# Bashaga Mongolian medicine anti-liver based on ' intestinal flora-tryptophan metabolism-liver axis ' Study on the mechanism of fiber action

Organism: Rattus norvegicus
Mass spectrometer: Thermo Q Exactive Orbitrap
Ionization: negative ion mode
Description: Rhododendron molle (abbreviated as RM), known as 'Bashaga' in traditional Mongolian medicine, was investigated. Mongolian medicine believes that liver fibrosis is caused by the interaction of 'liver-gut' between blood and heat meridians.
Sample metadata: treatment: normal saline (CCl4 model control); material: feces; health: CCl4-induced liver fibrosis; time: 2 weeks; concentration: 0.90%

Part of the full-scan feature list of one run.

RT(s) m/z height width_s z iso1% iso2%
148 218.0665 1.7e5 13 - - -
148 209.0120 1.7e5 13 - - -
148 221.0122 1.6e5 15 - - -
148 210.0879 1.6e5 8 - - -
148 203.0555 1.6e5 15 - - -
148 235.0280 1.5e5 13 - - -
148 273.0732 1.4e5 10 - - -
148 316.1514 1.3e5 15 - - -
148 397.0991 1.3e5 8 - - -
148 263.0234 1.2e5 19 - - -
148 415.1724 1.2e5 17 - - -
148 173.0924 1.0e5 15 - - -
148 262.0933 1.0e5 19 - - -
148 233.0665 9.1e4 15 - - -
148 234.0439 8.9e4 19 - - -
148 175.0240 8.9e4 10 - - -
148 341.1356 8.0e4 21 - - -
148 201.0874 8.0e4 10 - - -
148 292.0499 7.9e4 23 - - -
148 302.0884 7.7e4 21 - - -
148 326.1358 6.9e4 15 - - -
148 276.1091 6.5e4 15 - - -
148 322.0602 6.4e4 19 - - -
148 331.1150 6.1e4 17 - - -
148 314.1358 5.7e4 21 - - -
148 204.0332 5.5e4 13 - - -
148 345.1777 5.0e4 21 - - -
148 244.0283 4.8e4 25 - - -
148 336.0761 4.7e4 17 - - -
150 259.1299 4.7e5 15 - - -
150 230.0667 3.9e5 15 - - -
150 108.0442 3.5e5 11 - - -
150 281.9713 2.6e5 8 - - -
150 247.0281 2.2e5 19 - - -
150 276.0180 1.9e5 13 - - -
150 205.0712 1.9e5 15 - - -
150 161.0446 1.7e5 15 - - -
150 144.0656 1.5e5 17 - - -
150 285.1094 1.4e5 17 - - -
150 267.0547 1.3e5 15 - - -
150 335.0448 1.2e5 13 - - -
150 239.0594 1.1e5 13 - - -
150 255.1349 1.1e5 8 - - -
150 247.0822 1.0e5 17 - - -
150 258.0621 1.0e5 21 - - -
150 333.0762 1.0e5 23 - - -
150 283.1300 9.6e4 23 - - -
150 208.0610 9.4e4 23 - - -
150 293.0340 9.0e4 19 - - -
150 207.0771 8.3e4 13 - - -
150 294.0653 8.2e4 13 - - -
150 315.1199 8.2e4 17 - - -
150 209.0486 8.1e4 13 - - -
150 327.1199 7.9e4 21 - - -
150 185.0448 7.6e4 19 - - -
150 377.1025 7.2e4 13 - - -
150 291.1090 6.3e4 11 - - -
150 253.0830 6.2e4 13 - - -
150 240.0987 5.7e4 19 - - -
152 186.0765 4.4e5 11 - - -
152 262.0393 3.4e5 11 - - -
152 303.1199 3.2e5 17 - - -
152 255.0986 2.8e5 13 - - -
152 220.0281 2.5e5 21 - - -
152 417.0973 2.3e5 8 - - -
152 264.9684 2.0e5 11 - - -
152 264.0551 1.7e5 11 - - -
152 291.9957 1.7e5 17 - - -
152 214.0717 1.6e5 21 - - -
152 286.0030 1.5e5 13 - - -
152 174.0764 1.4e5 11 - - -
152 191.0918 1.4e5 11 - - -
152 257.0778 1.3e5 17 - - -
152 237.0438 1.3e5 25 - - -
152 212.0560 1.2e5 23 - - -
152 321.1557 1.2e5 23 - - -
152 295.0495 1.2e5 15 - - -
152 339.0762 1.1e5 15 - - -
152 283.0497 1.1e5 13 - - -
152 136.0393 9.6e4 11 - - -
152 289.0861 9.5e4 15 - - -
152 306.0655 8.5e4 15 - - -
152 270.0621 8.3e4 11 - - -
152 396.1267 7.2e4 8 - - -
152 288.0728 7.2e4 13 - - -
152 274.0395 6.6e4 30 - - -
152 334.0604 6.6e4 13 - - -
152 225.0514 6.5e4 10 - - -
152 323.1714 6.4e4 8 - - -
152 421.0815 5.8e4 11 - - -
152 237.0616 5.8e4 26 - - -
152 304.0498 5.7e4 19 - - -
152 309.1098 4.8e4 11 - - -
152 275.0708 4.6e4 15 - - -
155 233.0123 4.5e5 8 - - -
155 287.0887 2.5e5 11 - - -
155 138.0186 2.5e5 11 - - -
155 176.0345 2.2e5 23 - - -
155 235.1185 1.9e5 11 - - -
155 188.0921 1.6e5 17 - - -
155 298.0605 1.5e5 8 - - -
155 229.0351 1.3e5 13 - - -
155 221.0486 1.2e5 25 - - -
155 288.0550 1.2e5 13 - - -
155 211.0719 1.2e5 15 - - -
155 228.0511 1.2e5 21 - - -
155 387.1415 1.2e5 13 - - -
155 239.0670 1.2e5 6 - - -
155 330.1672 1.1e5 11 - - -
155 317.1354 1.0e5 21 - - -
155 239.0362 1.0e5 8 - - -
155 301.9976 8.5e4 8 - - -
155 279.1352 8.0e4 8 - - -
155 159.0654 7.5e4 28 - - -
155 201.0400 7.3e4 23 - - -
155 155.0341 7.1e4 17 - - -
155 315.1454 6.9e4 11 - - -
155 260.0236 5.1e4 15 - - -
155 288.1094 4.9e4 15 - - -
155 310.1411 4.8e4 15 - - -
155 261.0982 4.5e4 11 - - -
157 246.0983 3.4e5 11 - - -
157 358.1986 1.5e5 13 - - -
157 171.0655 1.4e5 15 - - -
157 243.0510 1.4e5 13 - - -
157 242.0669 1.3e5 19 - - -
157 175.0605 1.3e5 15 - - -
157 223.0644 1.1e5 8 - - -
157 219.0870 9.7e4 13 - - -
157 255.9919 8.5e4 15 - - -
157 256.0828 8.1e4 34 - - -
157 282.1096 6.8e4 15 - - -
157 213.1242 6.3e4 11 - - -
157 337.0603 5.8e4 15 - - -
159 215.0016 3.8e5 8 - - -
159 357.0796 3.2e5 8 - - -
159 258.0984 3.0e5 11 - - -
159 295.0859 2.9e5 8 - - -
159 230.9599 2.9e5 6 - - -
159 164.0708 2.1e5 8 - - -
159 193.0170 1.8e5 21 - - -
159 284.0599 1.8e5 6 - - -
159 289.0500 1.7e5 8 - - -
159 279.0547 1.7e5 30 - - -
159 271.0939 1.6e5 11 - - -
159 166.0500 1.6e5 15 - - -
159 230.1032 1.5e5 13 - - -
159 226.0718 1.4e5 25 - - -
159 264.0916 1.3e5 6 - - -
159 293.1146 1.2e5 11 - - -
159 218.0124 1.2e5 11 - - -
159 249.0438 1.1e5 21 - - -
159 299.1250 1.1e5 17 - - -
159 344.1827 1.0e5 15 - - -
159 178.0502 1.0e5 13 - - -
159 225.0878 9.6e4 17 - - -
159 353.1361 9.3e4 13 - - -
159 297.1093 8.4e4 17 - - -
159 213.9571 8.3e4 19 - - -
159 328.0523 8.3e4 8 - - -
159 309.0650 7.7e4 15 - - -
159 270.0985 7.6e4 30 - - -
159 375.0759 7.1e4 19 - - -
159 253.0751 6.7e4 13 - - -
159 286.0932 6.3e4 32 - - -
159 349.1870 5.5e4 17 - - -
159 246.9915 5.2e4 15 - - -
159 318.0654 4.4e4 17 - - -
161 275.1139 4.7e5 15 - - -
161 325.9611 3.6e5 11 - - -
161 231.1347 3.3e5 11 - - -
161 173.0448 3.1e5 17 - - -
161 299.0807 3.0e5 13 - - -
161 258.1460 2.5e5 11 - - -
161 201.1239 2.5e5 11 - - -
161 162.0188 2.5e5 13 - - -
161 139.0390 2.4e5 8 - - -
161 187.1081 2.4e5 11 - - -
161 269.1145 2.4e5 15 - - -
161 281.0991 2.4e5 6 - - -
161 152.0344 2.3e5 11 - - -
161 251.0598 2.1e5 17 - - -
161 277.1293 2.1e5 15 - - -
161 244.1301 1.9e5 13 - - -
161 307.1764 1.9e5 13 - - -
161 200.0923 1.4e5 15 - - -
161 230.0126 1.3e5 11 - - -
161 312.1201 1.3e5 11 - - -
161 229.0827 9.7e4 8 - - -
161 255.0545 9.0e4 15 - - -
161 205.1076 8.8e4 11 - - -
161 111.0439 7.7e4 13 - - -
161 213.0876 7.7e4 13 - - -
161 169.0498 6.5e4 17 - - -
161 315.0656 6.2e4 15 - - -
161 231.0207 5.5e4 11 - - -
161 146.9602 4.6e4 21 - - -
161 277.0851 4.3e4 8 - - -
163 368.0990 3.9e5 11 - - -
163 273.1346 3.9e5 11 - - -
163 431.0942 1.6e5 8 - - -
163 191.0378 1.0e5 11 - - -
163 367.1061 7.8e4 17 - - -
163 158.0813 7.6e4 23 - - -
163 373.0602 7.2e4 9 - - -
163 369.1309 7.2e4 23 - - -
163 331.0128 6.2e4 9 - - -
163 362.8757 4.6e4 19 - - -
165 215.0380 3.2e5 6 - - -
165 227.1398 2.9e5 11 - - -
165 216.0874 2.6e5 27 - - -
165 269.0781 2.3e5 9 - - -
165 249.0074 2.2e5 11 - - -
165 305.0703 2.1e5 32 - - -
165 202.1080 2.0e5 11 - - -
165 214.1081 1.9e5 11 - - -
165 240.0512 1.8e5 13 - - -
165 187.0969 1.6e5 15 - - -
165 273.0982 1.5e5 21 - - -
165 302.1722 1.4e5 9 - - -
165 317.0338 1.3e5 17 - - -
165 231.0330 1.3e5 15 - - -
165 363.0757 1.2e5 17 - - -
165 260.1141 1.1e5 11 - - -
165 338.0889 1.0e5 19 - - -
165 784.1491 9.7e4 11 - - -
165 228.0874 9.4e4 32 - - -
165 263.1501 6.7e4 13 - - -
165 286.0758 6.4e4 11 - - -
165 269.0669 6.0e4 26 - - -
165 314.1723 5.5e4 17 - - -
165 307.9907 5.1e4 13 - - -
165 349.1072 4.7e4 13 - - -
165 182.0816 4.2e4 17 - - -
165 116.9316 3.7e4 15 - - -
167 228.0333 3.8e5 6 - - -
167 124.0392 3.5e5 11 - - -
167 259.1299 3.4e5 9 - - -
167 219.1234 3.2e5 17 - - -
167 293.0704 2.7e5 11 - - -
167 301.0943 2.6e5 6 - - -
167 289.0389 2.4e5 23 - - -
167 321.0650 1.9e5 15 - - -
167 285.0553 1.9e5 6 - - -
167 261.0075 1.6e5 9 - - -
167 201.0222 1.4e5 9 - - -
167 319.1400 1.4e5 15 - - -
167 215.0492 1.3e5 11 - - -
167 229.0715 1.2e5 28 - - -
167 397.2230 1.1e5 13 - - -
167 159.0305 1.1e5 15 - - -
167 285.1458 1.1e5 15 - - -
167 317.1245 1.0e5 21 - - -
167 224.0562 9.1e4 34 - - -
167 181.0710 8.0e4 38 - - -
167 236.0560 7.5e4 17 - - -
167 148.0394 6.6e4 21 - - -
167 396.1762 6.6e4 9 - - -
167 246.0441 6.5e4 13 - - -
167 287.0596 6.2e4 23 - - -
167 311.1250 6.1e4 23 - - -
167 290.0706 5.8e4 15 - - -
167 261.8511 4.9e4 21 - - -
167 342.1668 4.7e4 9 - - -
167 112.0392 4.6e4 9 - - -
169 115.0389 4.2e5 11 - - -
169 254.0670 2.5e5 21 - - -
169 297.0661 2.4e5 9 - - -
169 519.1444 2.1e5 11 1 25 -
169 319.0494 1.4e5 11 - - -
169 198.0766 1.3e5 23 - - -
169 179.0343 1.3e5 9 - - -
169 202.0174 1.2e5 9 - - -
169 283.0936 1.2e5 23 - - -
169 210.0403 1.1e5 9 - - -
169 326.2086 1.1e5 9 - - -
169 323.1614 9.3e4 13 - - -
169 224.0198 7.1e4 11 - - -
169 310.0934 6.4e4 19 - - -
169 219.0329 5.1e4 19 - - -
172 187.0605 3.1e5 21 - - -
172 232.1090 2.1e5 9 - - -
172 259.0282 1.9e5 15 - - -
172 356.0470 1.7e5 17 - - -
174 383.0919 4.2e5 15 - - -
174 273.0440 4.0e5 9 - - -
174 203.0919 3.9e5 15 - - -
174 276.0990 3.9e5 9 - - -
174 230.9966 3.7e5 9 - - -
174 241.0716 3.5e5 11 - - -
174 175.0968 3.2e5 9 - - -
174 263.0675 2.6e5 9 - - -
174 341.0625 2.4e5 9 - - -
174 332.0781 2.0e5 13 - - -
174 232.1187 1.6e5 9 - - -
174 297.0364 1.3e5 6 - - -
174 225.0764 1.1e5 36 - - -
174 146.9649 1.0e5 28 - - -
174 352.1042 8.9e4 17 - - -
174 443.2288 7.9e4 19 - - -
174 285.0980 7.8e4 11 - - -
176 409.1113 4.8e5 6 - - -
176 321.1014 3.8e5 17 1 36 -
176 392.1216 2.8e5 6 - - -
176 303.1098 2.7e5 6 - - -
176 277.0751 2.5e5 13 - - -
176 181.0499 2.1e5 15 - - -
176 472.2769 1.9e5 15 - - -
176 435.1302 1.5e5 17 - - -
176 255.0512 1.5e5 11 - - -
176 261.1241 1.3e5 8 - - -
176 350.0885 1.2e5 13 - - -
176 339.0550 1.1e5 13 - - -
176 263.1404 1.1e5 6 - - -
176 245.1030 1.1e5 17 - - -
176 330.0653 9.9e4 19 - - -
176 267.0989 9.2e4 9 - - -
176 391.1061 8.3e4 28 - - -
176 349.1413 7.9e4 11 - - -
176 242.1032 7.6e4 25 - - -
176 167.0341 7.3e4 9 - - -
176 321.1098 7.1e4 17 - - -
176 211.0607 7.0e4 21 - - -
176 258.0442 6.2e4 13 - - -
176 185.0814 6.2e4 17 - - -
176 345.1559 4.8e4 11 - - -
178 243.1711 4.5e5 11 - - -
178 277.1228 2.7e5 13 - - -
178 257.0677 2.4e5 11 - - -
178 485.1124 2.3e5 13 - - -
178 471.1337 1.6e5 17 - - -
178 345.0649 1.0e5 13 - - -
180 271.1187 4.6e5 13 - - -
180 425.1029 3.5e5 11 - - -
180 274.0333 3.1e5 8 - - -
180 279.0910 2.8e5 11 - - -
180 409.2810 2.6e5 11 - - -
180 351.0544 2.5e5 8 - - -
180 259.0723 2.5e5 8 - - -
180 287.9606 2.4e5 8 - - -
180 665.2830 2.4e5 8 - - -
180 297.0980 2.4e5 11 - - -
180 335.1168 2.3e5 15 - - -
180 483.0965 2.2e5 13 - - -
180 281.0702 2.1e5 13 - - -
180 227.0564 1.9e5 11 - - -
180 455.2859 1.9e5 8 - - -
180 513.1067 1.8e5 13 - - -
180 430.1143 1.7e5 8 - - -
180 189.1125 1.7e5 17 - - -
180 557.1404 1.5e5 8 - - -
180 461.1850 1.3e5 23 - - -
180 283.0845 1.3e5 17 - - -
180 215.0821 1.3e5 11 - - -
180 194.0452 1.3e5 30 - - -
180 247.0644 1.1e5 19 - - -
180 256.0699 1.1e5 25 - - -
180 393.1558 9.9e4 11 - - -
180 216.0331 8.4e4 32 - - -
180 171.0191 7.1e4 106 - - -
182 301.1293 4.7e5 19 - - -
182 235.0644 4.4e5 19 - - -
182 350.9683 4.3e5 15 - - -
182 201.0763 4.2e5 11 - - -
182 248.0561 4.0e5 8 - - -
182 289.1115 3.9e5 15 - - -
182 291.0236 3.5e5 8 - - -
182 197.0448 3.5e5 13 - - -
182 161.0472 3.4e5 8 - - -
182 337.0389 3.3e5 11 - - -
182 324.9451 3.3e5 8 - - -
182 295.0855 2.7e5 13 - - -
182 303.9765 2.7e5 8 - - -
182 453.0861 2.6e5 13 - - -
182 339.1117 2.6e5 15 - - -
182 175.0603 2.3e5 11 - - -
182 523.1754 2.3e5 8 - - -
182 271.0823 2.3e5 11 - - -
182 371.2184 2.3e5 6 - - -
182 299.0704 2.2e5 17 - - -
182 329.1608 2.2e5 40 - - -
182 233.0485 2.1e5 6 - - -
182 331.0859 2.0e5 15 - - -
182 315.0908 2.0e5 15 - - -
182 349.0960 1.9e5 45 - - -
182 594.2408 1.9e5 9 - - -
182 308.0779 1.9e5 8 - - -
182 391.1174 1.9e5 11 - - -
182 118.9257 1.9e5 125 - - -
182 325.0957 1.8e5 8 - - -
182 289.9980 1.8e5 8 - - -
182 445.1901 1.8e5 15 - - -
182 616.2318 1.8e5 6 - - -
182 300.1929 1.7e5 15 - - -
182 284.0232 1.6e5 15 - - -
182 194.9052 1.6e5 17 - - -
182 260.1221 1.6e5 19 - - -
182 330.2035 1.6e5 17 - - -
182 333.0648 1.5e5 11 - - -
182 425.0905 1.5e5 17 - - -
